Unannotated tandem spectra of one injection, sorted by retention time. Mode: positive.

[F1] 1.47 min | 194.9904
{"mz": [178.951, 177.985, 177.013, 176.980, 158.973, 140.961], "i": [16, 18, 14, 100, 39, 5]}

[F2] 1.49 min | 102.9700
{"mz": [88.023, 84.958, 79.015], "i": [100, 17, 24]}

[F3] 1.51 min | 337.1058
{"mz": [337.103, 319.299, 318.134, 289.022, 284.875, 258.907, 237.863, 223.108, 180.084, 148.063], "i": [100, 8, 7, 8, 8, 9, 7, 10, 11, 11]}

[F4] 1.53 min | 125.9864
{"mz": [125.988, 117.015, 109.066, 107.947, 106.990, 106.939, 98.999, 97.006, 92.020, 80.992], "i": [7, 41, 27, 45, 38, 25, 34, 100, 60, 53]}

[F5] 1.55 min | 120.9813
{"mz": [120.979, 103.019, 102.970, 84.999, 84.961], "i": [42, 13, 48, 23, 100]}

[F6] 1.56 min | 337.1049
{"mz": [337.103, 291.073, 279.142, 276.915, 261.054, 248.830, 224.069, 214.168, 182.086, 177.102], "i": [100, 9, 7, 6, 6, 11, 9, 5, 10, 8]}

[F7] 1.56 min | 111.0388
{"mz": [99.010, 97.027, 88.025, 87.004, 79.018], "i": [55, 90, 99, 100, 92]}

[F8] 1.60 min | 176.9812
{"mz": [160.014, 158.974, 158.006, 152.996, 148.026, 141.964, 141.090, 131.096, 125.003, 97.064], "i": [91, 71, 94, 50, 75, 49, 64, 59, 100, 54]}

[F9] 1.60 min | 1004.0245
{"mz": [947.210, 945.027, 944.971, 943.998, 943.858, 922.022, 819.211, 728.835, 502.081, 412.805], "i": [15, 16, 18, 100, 14, 32, 21, 16, 18, 25]}

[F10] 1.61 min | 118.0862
{"mz": [118.085, 115.503], "i": [100, 17]}

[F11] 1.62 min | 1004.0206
{"mz": [945.997, 945.003, 943.992, 923.038, 845.669, 752.960, 724.774, 687.741, 575.019, 182.996], "i": [8, 37, 100, 8, 9, 10, 14, 11, 8, 9]}

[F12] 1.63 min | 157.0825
{"mz": [157.080, 142.991, 133.977, 97.068], "i": [100, 36, 52, 68]}

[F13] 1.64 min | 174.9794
{"mz": [174.981, 159.101, 157.012, 156.976, 156.947, 143.032, 141.091, 139.000, 125.007, 97.064], "i": [100, 15, 7, 20, 10, 6, 14, 10, 7, 10]}

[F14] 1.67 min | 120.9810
{"mz": [120.978, 102.972, 88.025, 84.960], "i": [31, 44, 22, 100]}

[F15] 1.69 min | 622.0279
{"mz": [622.029, 593.446, 541.020, 540.014, 456.000, 381.847, 309.996, 274.930, 233.898, 227.931], "i": [100, 6, 6, 25, 6, 7, 7, 13, 5, 5]}

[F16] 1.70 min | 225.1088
{"mz": [225.110, 220.971, 207.123, 194.087, 185.048, 184.966, 177.980, 162.041, 152.946, 149.985], "i": [100, 18, 22, 23, 17, 17, 16, 21, 28, 25]}

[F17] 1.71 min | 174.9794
{"mz": [157.984, 156.961, 139.078, 135.977, 130.041, 125.000, 107.968], "i": [75, 54, 93, 85, 69, 100, 96]}

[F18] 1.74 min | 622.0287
{"mz": [622.032, 477.992, 472.897, 424.797, 393.461, 331.956, 329.963, 311.958, 246.978, 185.946], "i": [100, 13, 9, 7, 11, 8, 15, 13, 7, 8]}

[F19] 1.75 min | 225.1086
{"mz": [225.108, 191.078, 171.290, 165.534, 153.125], "i": [100, 4, 7, 22, 12]}

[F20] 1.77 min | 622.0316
{"mz": [622.028, 539.998, 477.997, 436.037, 413.291, 353.947, 329.960, 291.938, 250.927, 129.054], "i": [100, 8, 7, 8, 12, 8, 7, 7, 7, 7]}

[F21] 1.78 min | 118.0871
{"mz": [118.087, 117.968], "i": [100, 11]}

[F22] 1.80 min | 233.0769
{"mz": [233.078, 226.044, 213.922, 199.081, 193.040, 183.914, 180.914, 130.063, 118.065, 93.070], "i": [100, 11, 9, 13, 11, 9, 10, 13, 14, 13]}

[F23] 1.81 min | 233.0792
{"mz": [233.080, 231.096, 216.931, 213.924, 213.135, 210.045, 208.954, 196.921, 169.018, 156.076], "i": [100, 17, 14, 16, 9, 15, 10, 20, 21, 16]}

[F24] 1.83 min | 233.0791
{"mz": [233.079, 227.974, 218.961, 217.102, 203.993, 198.924, 188.123, 187.908, 120.076, 117.070], "i": [100, 11, 9, 10, 6, 12, 7, 15, 5, 8]}

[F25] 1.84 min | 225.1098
{"mz": [225.111, 209.097, 208.013, 207.063, 206.981, 183.032, 178.999, 162.986, 149.098, 97.063], "i": [100, 15, 17, 17, 15, 14, 14, 16, 23, 13]}

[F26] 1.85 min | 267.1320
{"mz": [248.938, 248.135, 230.937, 217.005, 192.036, 136.078], "i": [60, 96, 78, 19, 89, 100]}

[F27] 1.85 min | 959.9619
{"mz": [959.959, 958.013, 823.680, 791.863, 755.977, 739.874, 711.146, 582.825, 544.717, 269.153], "i": [100, 7, 8, 6, 8, 6, 6, 6, 7, 12]}

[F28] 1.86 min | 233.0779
{"mz": [233.077, 213.918, 165.041, 164.987, 158.013], "i": [100, 8, 12, 10, 11]}

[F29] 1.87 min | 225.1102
{"mz": [225.109, 207.140, 195.038, 189.099, 184.968, 183.032, 176.986, 156.994, 139.028, 113.061], "i": [100, 9, 10, 9, 17, 15, 10, 17, 11, 16]}

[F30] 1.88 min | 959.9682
{"mz": [959.968, 958.028, 957.976, 903.030, 643.164, 628.530, 614.537, 480.470, 437.977, 250.022], "i": [100, 15, 12, 7, 10, 11, 7, 14, 8, 11]}

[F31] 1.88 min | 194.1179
{"mz": [179.090, 176.980, 174.982, 174.026, 158.965, 152.042, 136.049, 134.964], "i": [19, 100, 35, 53, 31, 25, 43, 20]}

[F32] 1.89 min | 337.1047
{"mz": [337.102, 335.175, 288.997, 276.910, 264.886, 263.058, 252.069, 248.137, 222.925, 147.112], "i": [100, 17, 9, 9, 8, 7, 8, 6, 6, 7]}

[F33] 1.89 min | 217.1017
{"mz": [183.109, 182.996, 174.973, 172.117, 157.045, 156.962, 145.082, 120.080, 95.053, 84.978], "i": [67, 61, 89, 100, 65, 65, 89, 74, 66, 82]}

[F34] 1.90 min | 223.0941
{"mz": [223.093, 219.009, 206.977, 183.130, 183.088, 182.959, 182.929, 178.067], "i": [100, 8, 5, 4, 13, 18, 12, 17]}

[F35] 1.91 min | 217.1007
{"mz": [217.102, 174.975, 157.044, 144.081, 120.980, 97.062, 84.959], "i": [100, 30, 16, 69, 11, 4, 6]}

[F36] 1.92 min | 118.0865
{"mz": [118.087, 101.000], "i": [100, 16]}

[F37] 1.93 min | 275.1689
{"mz": [230.942, 227.024, 215.135, 212.071, 205.092, 202.085, 197.118, 168.080, 159.090, 101.066], "i": [34, 25, 47, 28, 25, 100, 28, 29, 77, 27]}

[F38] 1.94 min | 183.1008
{"mz": [183.099, 177.979, 172.967, 165.088, 159.972, 146.099, 145.953, 133.066, 125.063, 123.079], "i": [96, 41, 40, 43, 100, 19, 22, 27, 30, 28]}

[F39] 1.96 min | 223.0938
{"mz": [223.095, 220.946, 203.020, 177.089, 163.077, 160.114, 141.957, 130.064], "i": [100, 8, 13, 9, 7, 5, 8, 6]}

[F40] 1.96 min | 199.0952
{"mz": [199.093, 194.989, 193.031, 191.944, 176.974, 159.969, 149.984, 137.059, 113.066, 99.042], "i": [100, 28, 29, 30, 31, 40, 18, 43, 27, 25]}

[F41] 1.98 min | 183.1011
{"mz": [183.098, 179.115, 165.091, 160.972, 159.971, 154.963, 141.960, 140.051, 119.102, 113.961], "i": [92, 23, 62, 28, 100, 25, 73, 20, 23, 25]}

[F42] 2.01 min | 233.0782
{"mz": [233.079, 227.027, 226.963, 216.169, 206.997, 196.115, 181.090, 170.113, 125.988, 85.037], "i": [100, 18, 14, 13, 15, 14, 10, 15, 15, 11]}

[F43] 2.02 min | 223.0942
{"mz": [223.093, 207.101, 195.127, 193.811, 192.040, 184.897, 165.021, 135.006], "i": [100, 5, 3, 2, 6, 1, 5, 2]}

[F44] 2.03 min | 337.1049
{"mz": [337.108, 335.208, 335.167, 300.901, 264.070, 190.100, 173.094, 149.061, 134.992, 129.101], "i": [100, 15, 47, 16, 14, 28, 25, 14, 13, 16]}

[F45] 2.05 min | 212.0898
{"mz": [212.092, 192.965, 185.026, 183.030, 176.933, 176.154, 160.992, 151.044, 149.057, 140.043], "i": [100, 8, 9, 16, 12, 15, 16, 10, 22, 12]}

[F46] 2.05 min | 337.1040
{"mz": [337.104, 335.167, 326.931, 289.167, 271.122, 260.154, 182.086, 140.067, 137.056, 97.103], "i": [100, 36, 24, 21, 24, 15, 13, 15, 13, 14]}

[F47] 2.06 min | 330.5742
{"mz": [313.195, 313.066, 306.128, 296.889, 273.020, 245.037, 242.897, 196.018, 172.118, 139.039], "i": [27, 41, 23, 46, 24, 23, 28, 23, 25, 100]}

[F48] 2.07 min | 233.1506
{"mz": [233.150, 206.983, 197.122, 191.964, 179.113, 175.096, 173.988, 172.136, 109.099, 103.040], "i": [100, 12, 13, 15, 22, 8, 9, 24, 11, 10]}

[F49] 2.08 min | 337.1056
{"mz": [337.105, 335.223, 335.170, 327.055, 319.158, 318.058, 293.092, 242.996, 202.065, 93.070], "i": [100, 17, 67, 15, 15, 18, 13, 21, 15, 16]}

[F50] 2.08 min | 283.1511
{"mz": [283.148, 281.097, 243.021, 239.143, 223.097, 203.072, 196.087, 147.018, 134.100, 99.080], "i": [100, 26, 28, 60, 51, 40, 27, 26, 27, 29]}

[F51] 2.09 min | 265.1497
{"mz": [265.149, 247.150, 244.093, 205.085, 203.110, 183.032, 173.098, 166.083, 114.061, 98.994], "i": [100, 26, 23, 33, 23, 24, 23, 34, 22, 21]}

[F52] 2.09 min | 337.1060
{"mz": [337.107, 335.165, 303.088, 300.916, 288.106, 277.102, 186.090, 165.062, 135.047, 122.045], "i": [100, 49, 13, 12, 11, 12, 11, 14, 15, 12]}

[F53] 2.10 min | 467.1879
{"mz": [467.186, 410.841, 385.227, 362.854, 337.149, 306.108, 266.144, 236.967, 145.045, 138.065], "i": [100, 39, 28, 20, 23, 21, 18, 17, 21, 24]}

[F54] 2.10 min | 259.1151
{"mz": [259.116, 222.077, 201.053, 195.097, 167.069, 160.036, 152.984, 139.048, 132.103, 83.085], "i": [100, 16, 27, 15, 18, 20, 24, 14, 21, 25]}

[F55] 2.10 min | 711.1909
{"mz": [711.194, 579.146, 423.136, 409.084, 291.080, 289.068, 283.060, 179.035, 175.081, 157.048], "i": [30, 55, 56, 29, 38, 100, 35, 26, 27, 26]}

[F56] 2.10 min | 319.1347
{"mz": [319.137, 317.150, 303.224, 303.061, 257.038, 227.081, 197.134, 188.069, 187.109, 120.084], "i": [100, 16, 18, 19, 24, 17, 20, 26, 34, 23]}

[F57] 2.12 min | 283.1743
{"mz": [283.171, 272.103, 267.169, 253.084, 240.027, 204.888, 177.112, 167.066, 133.105, 133.086], "i": [100, 22, 26, 19, 21, 21, 42, 20, 29, 73]}

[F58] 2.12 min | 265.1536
{"mz": [265.151, 237.022, 212.924, 205.084, 195.094, 179.021, 167.091, 166.086, 116.069, 115.067], "i": [100, 11, 13, 17, 10, 11, 11, 45, 12, 11]}

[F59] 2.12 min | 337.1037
{"mz": [337.106, 335.268, 308.912, 303.125, 292.111, 270.075, 261.067, 255.167, 159.103, 138.040], "i": [100, 14, 11, 9, 10, 8, 8, 10, 8, 9]}

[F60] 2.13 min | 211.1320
{"mz": [204.170, 202.056, 194.944, 193.002, 182.942, 173.011, 157.112, 153.109, 149.063, 89.059], "i": [65, 78, 66, 83, 65, 66, 100, 76, 67, 79]}

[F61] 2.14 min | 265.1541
{"mz": [265.158, 261.033, 248.935, 237.108, 219.152, 217.118, 205.088, 166.085, 150.974, 91.077], "i": [100, 7, 8, 8, 8, 10, 10, 16, 8, 8]}

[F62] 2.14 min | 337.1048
{"mz": [337.105, 335.200, 335.110, 321.887, 295.208, 227.095, 195.018, 156.077, 140.049, 132.985], "i": [100, 10, 14, 10, 10, 10, 8, 10, 12, 10]}

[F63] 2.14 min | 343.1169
{"mz": [343.122, 313.704, 297.108, 290.879, 281.157, 250.881, 198.994, 183.148, 176.118, 116.068], "i": [100, 32, 35, 37, 33, 37, 44, 35, 46, 33]}

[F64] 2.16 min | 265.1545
{"mz": [265.153, 263.139, 249.145, 205.084, 166.084, 158.995, 148.056, 131.049, 116.069, 86.116], "i": [100, 15, 6, 15, 24, 5, 7, 7, 9, 9]}

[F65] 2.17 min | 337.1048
{"mz": [337.105, 319.190, 316.692, 288.154, 272.882, 271.975, 261.170, 239.089, 213.128, 201.010], "i": [100, 10, 19, 8, 9, 12, 12, 12, 13, 12]}

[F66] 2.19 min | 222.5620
{"mz": [211.053, 210.069, 205.088, 183.083, 183.061, 177.062, 172.101, 170.960, 155.078, 146.997], "i": [49, 53, 19, 67, 39, 60, 54, 48, 100, 40]}

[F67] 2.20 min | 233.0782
{"mz": [233.079, 223.063, 211.049, 202.047, 198.931, 185.027, 184.072, 166.034, 118.047, 85.040], "i": [100, 24, 24, 18, 18, 19, 12, 20, 14, 50]}

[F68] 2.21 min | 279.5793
{"mz": [277.076, 268.066, 263.099, 259.065, 199.038, 196.047, 195.000, 185.079, 181.094, 120.080], "i": [94, 75, 28, 100, 34, 31, 32, 92, 29, 30]}

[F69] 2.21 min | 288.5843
{"mz": [277.079, 269.075, 268.082, 268.063, 260.067, 259.080, 232.064, 211.056, 185.077, 86.106], "i": [100, 45, 36, 39, 38, 40, 43, 46, 52, 56]}

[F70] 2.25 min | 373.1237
{"mz": [373.126, 371.220, 345.106, 338.085, 303.086, 259.067, 199.094, 181.088, 171.106, 129.099], "i": [100, 16, 27, 24, 17, 17, 16, 18, 15, 24]}

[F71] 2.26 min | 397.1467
{"mz": [397.143, 395.159, 395.035, 373.120, 287.008, 227.117, 167.071, 160.044, 153.055, 115.075], "i": [100, 11, 11, 32, 14, 14, 27, 12, 11, 12]}

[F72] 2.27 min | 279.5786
{"mz": [277.072, 268.069, 263.094, 260.066, 259.066, 223.055, 185.078, 153.054, 148.037, 140.983], "i": [36, 100, 23, 17, 48, 16, 25, 9, 12, 13]}

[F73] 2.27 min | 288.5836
{"mz": [277.071, 268.069, 261.027, 246.078, 236.045, 223.056, 185.083, 184.071, 183.077, 177.035], "i": [62, 100, 32, 31, 36, 57, 98, 38, 35, 31]}

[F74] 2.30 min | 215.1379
{"mz": [215.135, 197.131, 180.101, 174.975, 157.047, 156.107, 155.108, 154.120, 143.015, 141.089], "i": [100, 6, 4, 14, 4, 5, 14, 3, 3, 7]}

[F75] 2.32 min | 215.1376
{"mz": [199.133, 198.004, 192.983, 172.145, 155.108, 141.118, 136.866, 134.940, 125.067, 109.102], "i": [49, 73, 59, 53, 100, 15, 29, 41, 43, 70]}

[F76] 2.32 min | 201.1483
{"mz": [197.123, 192.993, 185.114, 184.968, 182.159, 176.980, 175.117, 132.102, 112.088, 86.096], "i": [32, 39, 23, 100, 24, 50, 24, 79, 23, 51]}

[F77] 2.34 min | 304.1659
{"mz": [287.159, 286.069, 274.801, 217.106, 206.100, 205.098, 204.137, 188.071, 178.088, 171.106], "i": [34, 27, 26, 41, 29, 100, 29, 38, 28, 33]}

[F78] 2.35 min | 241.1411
{"mz": [241.140, 225.125, 224.133, 223.080, 197.129, 194.989, 184.167, 172.988, 169.131, 107.048], "i": [100, 13, 5, 10, 22, 5, 13, 11, 13, 18]}

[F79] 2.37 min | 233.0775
{"mz": [233.078, 231.131, 230.092, 209.034, 198.937, 190.133, 178.998, 169.007, 153.991, 138.048], "i": [100, 10, 15, 5, 7, 21, 18, 4, 12, 24]}

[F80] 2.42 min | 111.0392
{"mz": [99.530, 93.961, 91.030, 90.523], "i": [43, 9, 55, 100]}

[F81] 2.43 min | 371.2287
{"mz": [371.233, 335.031, 326.068, 196.043, 188.074, 177.112, 157.088, 134.101, 133.086, 89.059], "i": [100, 16, 24, 19, 16, 62, 20, 18, 83, 28]}

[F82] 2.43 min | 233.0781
{"mz": [233.080, 227.972, 216.936, 205.912, 195.018, 185.064, 161.056, 151.073, 98.962, 97.028], "i": [100, 16, 17, 18, 13, 14, 17, 19, 15, 20]}

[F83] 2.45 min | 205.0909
{"mz": [205.089, 195.057, 186.995, 158.991, 151.076, 105.033], "i": [100, 11, 19, 17, 20, 10]}

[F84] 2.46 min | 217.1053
{"mz": [217.109, 204.053, 200.986, 196.068, 191.045, 179.020, 172.136, 162.946, 120.078], "i": [100, 4, 11, 25, 3, 9, 18, 22, 17]}

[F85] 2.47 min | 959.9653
{"mz": [959.962, 941.481, 826.957, 803.665, 716.317, 714.407, 577.939, 500.876, 489.086, 283.151], "i": [100, 15, 16, 13, 14, 14, 13, 15, 19, 15]}

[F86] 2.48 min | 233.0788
{"mz": [233.078, 231.097, 220.064, 211.071, 193.048, 180.148, 134.993, 98.036], "i": [100, 2, 10, 13, 9, 11, 7, 13]}

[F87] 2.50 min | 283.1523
{"mz": [283.150, 266.955, 265.142, 251.183, 251.088, 247.047, 227.073, 149.100, 103.051, 97.028], "i": [100, 7, 11, 7, 12, 7, 7, 9, 6, 6]}

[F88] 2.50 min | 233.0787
{"mz": [233.080, 230.136, 194.241, 193.065, 162.025], "i": [100, 19, 5, 19, 10]}

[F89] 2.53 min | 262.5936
{"mz": [248.135, 245.115, 233.109, 228.076, 209.152, 204.077, 203.106, 198.935, 159.004, 111.112], "i": [60, 63, 54, 63, 63, 57, 100, 52, 62, 65]}

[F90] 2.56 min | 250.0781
{"mz": [250.078, 237.027, 219.016, 201.005, 193.064, 184.056, 115.040, 107.049, 98.975, 87.043], "i": [100, 6, 8, 8, 23, 12, 7, 10, 6, 6]}

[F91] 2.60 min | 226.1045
{"mz": [226.106, 209.147, 209.082, 193.079, 153.092, 147.045, 118.023, 113.031, 85.027, 83.083], "i": [100, 13, 14, 12, 17, 13, 11, 11, 12, 11]}

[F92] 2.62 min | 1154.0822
{"mz": [945.000, 943.989, 235.094, 234.091, 233.078], "i": [24, 100, 7, 6, 16]}

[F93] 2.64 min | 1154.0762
{"mz": [945.997, 944.999, 943.996, 787.368, 233.075], "i": [5, 16, 100, 4, 16]}

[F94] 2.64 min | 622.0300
{"mz": [622.029, 620.348, 540.008, 441.161, 426.131, 397.114, 395.076, 168.081, 167.939, 118.078], "i": [100, 9, 16, 9, 9, 10, 9, 15, 8, 10]}

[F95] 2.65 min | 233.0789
{"mz": [233.077, 223.002, 211.101, 211.057, 203.932, 201.083, 175.041, 120.083, 83.048], "i": [100, 10, 17, 13, 3, 16, 5, 11, 9]}

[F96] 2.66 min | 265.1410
{"mz": [265.141, 251.935, 249.155, 248.947, 247.134, 236.032, 232.039, 223.091, 207.099, 185.079], "i": [100, 11, 10, 8, 7, 7, 10, 9, 35, 9]}

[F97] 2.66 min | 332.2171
{"mz": [332.216, 238.065, 219.094, 202.121, 201.124, 191.083, 181.048, 173.129, 149.057, 132.107], "i": [26, 19, 21, 20, 80, 19, 45, 100, 22, 25]}

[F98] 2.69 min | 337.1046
{"mz": [337.106, 305.098, 268.012, 232.113, 214.897, 190.103, 174.138, 160.056, 137.063, 111.034], "i": [100, 13, 12, 13, 15, 12, 12, 14, 17, 13]}

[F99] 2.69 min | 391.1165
{"mz": [391.117, 353.879, 346.134, 333.668, 284.133, 275.057, 237.030, 233.126, 218.016, 167.068], "i": [81, 61, 45, 46, 45, 42, 72, 38, 37, 100]}

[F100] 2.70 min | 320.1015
{"mz": [320.103, 250.116, 249.114, 188.071, 187.076, 177.010, 167.072, 158.999, 132.084, 98.978], "i": [100, 16, 57, 12, 9, 16, 16, 19, 12, 10]}

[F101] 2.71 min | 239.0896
{"mz": [239.088, 221.113, 220.103, 210.050, 190.073, 175.029, 164.031, 142.980, 133.085, 133.062], "i": [100, 8, 6, 7, 7, 6, 9, 7, 6, 6]}

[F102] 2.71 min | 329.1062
{"mz": [329.110, 320.101, 249.112, 219.106, 196.054, 177.011, 167.070, 167.031, 158.996, 153.054], "i": [37, 100, 38, 12, 11, 30, 23, 11, 17, 11]}

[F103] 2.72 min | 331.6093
{"mz": [329.108, 320.103, 271.050, 249.114, 245.076, 231.106, 177.007, 167.070, 159.080, 98.976], "i": [100, 99, 38, 20, 22, 20, 35, 20, 24, 56]}

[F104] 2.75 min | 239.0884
{"mz": [239.088, 237.114, 197.110, 197.008, 192.101, 179.011, 176.978, 165.163, 163.076, 151.108], "i": [100, 25, 5, 26, 19, 24, 17, 17, 15, 26]}

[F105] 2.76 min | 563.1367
{"mz": [563.140, 507.497, 501.199, 465.265, 339.069, 303.126, 286.054, 285.043, 267.159, 227.101], "i": [100, 24, 21, 46, 23, 21, 29, 26, 28, 22]}

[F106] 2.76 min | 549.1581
{"mz": [549.159, 546.197, 526.990, 482.905, 466.902, 337.108, 305.183, 305.094, 267.166, 191.135], "i": [100, 27, 23, 16, 17, 24, 16, 19, 26, 16]}

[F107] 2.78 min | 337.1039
{"mz": [337.107, 325.064, 320.021, 234.105, 230.071, 222.045, 166.082, 160.057, 137.132, 91.053], "i": [100, 11, 11, 12, 15, 12, 12, 15, 11, 15]}

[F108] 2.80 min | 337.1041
{"mz": [337.105, 335.236, 335.113, 300.890, 225.068, 223.116, 166.049, 117.086, 111.046, 98.980], "i": [100, 7, 9, 8, 7, 8, 8, 8, 10, 7]}

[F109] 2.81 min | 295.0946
{"mz": [276.947, 275.898, 237.094, 236.079, 233.134, 222.066, 209.103, 181.048, 129.048, 95.013], "i": [69, 78, 92, 88, 92, 100, 72, 72, 83, 98]}

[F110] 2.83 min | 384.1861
{"mz": [384.181, 382.181, 367.271, 362.162, 339.131, 295.144, 283.087, 251.129, 246.075, 209.077], "i": [100, 45, 33, 28, 36, 24, 24, 33, 30, 29]}

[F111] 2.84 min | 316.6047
{"mz": [315.100, 314.101, 305.096, 302.085, 301.152, 249.110, 167.072, 149.061, 116.984, 98.974], "i": [23, 62, 100, 17, 42, 34, 40, 58, 18, 23]}

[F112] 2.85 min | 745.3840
{"mz": [745.381, 675.420, 605.196, 580.555, 429.128, 400.120, 369.100, 367.161, 249.106, 171.043], "i": [100, 3, 3, 3, 3, 3, 2, 3, 4, 2]}

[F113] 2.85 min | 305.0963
{"mz": [293.193, 286.931, 265.075, 250.115, 249.114, 239.085, 219.087, 214.022, 181.050, 110.977], "i": [76, 59, 71, 100, 87, 66, 59, 83, 57, 71]}

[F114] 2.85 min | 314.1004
{"mz": [314.101, 305.097, 260.090, 253.140, 249.109, 231.100, 224.068, 221.120, 212.080, 167.069], "i": [50, 100, 21, 22, 68, 24, 25, 22, 29, 29]}

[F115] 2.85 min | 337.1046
{"mz": [337.107, 335.192, 335.150, 327.093, 318.090, 314.099, 305.096, 239.025, 181.059, 168.073], "i": [100, 13, 13, 12, 14, 28, 17, 13, 16, 12]}

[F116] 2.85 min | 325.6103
{"mz": [314.102, 308.100, 305.094, 304.136, 249.116, 243.025, 195.141, 175.042, 167.071, 96.093], "i": [27, 34, 100, 43, 48, 24, 31, 26, 36, 25]}

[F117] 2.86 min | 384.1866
{"mz": [384.189, 382.219, 279.073, 252.127, 250.094, 225.115, 211.094, 201.045, 181.068, 181.047], "i": [100, 43, 37, 33, 33, 31, 30, 32, 32, 30]}

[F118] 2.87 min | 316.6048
{"mz": [314.103, 301.160, 284.074, 265.005, 249.115, 183.106, 159.093, 137.059, 133.069, 98.974], "i": [71, 62, 53, 39, 90, 46, 100, 62, 43, 60]}

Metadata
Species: Homo sapiens
Mass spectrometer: maXis
Run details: method: C18 reverse phase, ESI positive, maXis; extract: ethanol-water 1:1; clinical group: healthy; material: facial skin swab
Dataset: Shiseido skin samples
